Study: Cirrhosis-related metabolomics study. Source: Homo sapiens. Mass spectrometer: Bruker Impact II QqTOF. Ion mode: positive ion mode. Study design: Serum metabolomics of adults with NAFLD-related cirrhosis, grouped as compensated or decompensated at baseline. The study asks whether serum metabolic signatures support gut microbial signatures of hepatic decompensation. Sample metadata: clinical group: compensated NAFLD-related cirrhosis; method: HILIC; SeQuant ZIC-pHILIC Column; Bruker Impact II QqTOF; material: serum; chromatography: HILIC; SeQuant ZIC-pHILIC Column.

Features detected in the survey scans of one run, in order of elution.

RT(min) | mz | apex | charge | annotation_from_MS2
2.38 | 372.259 | 1.2e4 | - | C16H38NO8+
2.38 | 416.285 | 7.9e3 | - | C18H42NO9+
2.38 | 311.207 | 6.7e3 | - | C14H31O7+
2.38 | 618.408 | 6.4e3 | 1 |
2.38 | 574.380 | 6.4e3 | 1 |
2.38 | 530.355 | 6.4e3 | - | C24H52NO11+
2.38 | 486.330 | 5.5e3 | - |
2.38 | 460.312 | 5.4e3 | - |
2.38 | 406.243 | 5.3e3 | - |
2.38 | 389.217 | 5.3e3 | - |
2.38 | 706.463 | 5.1e3 | - |
2.38 | 750.489 | 4.1e3 | - |
2.38 | 335.222 | 3.9e3 | - | C20H31O4+
2.38 | 398.274 | 3.8e3 | - |
2.38 | 730.509 | 3.2e3 | - |
2.38 | 701.490 | 2.8e3 | - |
2.38 | 501.335 | 2.4e3 | - |
2.38 | 547.218 | 2.4e3 | - |
2.38 | 672.470 | 2.4e3 | - |
2.43 | 267.180 | 1.9e4 | 1 |
2.43 | 328.233 | 1.3e4 | 1 |
2.43 | 193.142 | 9.1e3 | - |
2.43 | 446.185 | 5.7e3 | - | C21H28N5O4S+
2.43 | 284.207 | 4.9e3 | - | C12H30NO6+
2.43 | 247.154 | 4.0e3 | - |
2.43 | 229.143 | 3.9e3 | - |
2.43 | 384.259 | 3.8e3 | - |
2.43 | 340.235 | 3.3e3 | - |
2.43 | 392.228 | 2.8e3 | - |
2.43 | 227.127 | 2.4e3 | - |
2.43 | 545.363 | 2.4e3 | - |
2.48 | 223.153 | 1.3e4 | - |
2.48 | 472.312 | 7.6e3 | - | C21H46NO10+
2.48 | 560.365 | 7.6e3 | - |
2.48 | 516.339 | 7.5e3 | - | C23H50NO11+
2.48 | 604.393 | 6.1e3 | 1 | C27H58NO13+
2.48 | 428.285 | 5.5e3 | - |
2.48 | 648.417 | 5.2e3 | - | C29H62NO14+
2.48 | 692.443 | 4.3e3 | - |
2.48 | 172.133 | 4.2e3 | - | C9H18NO2+
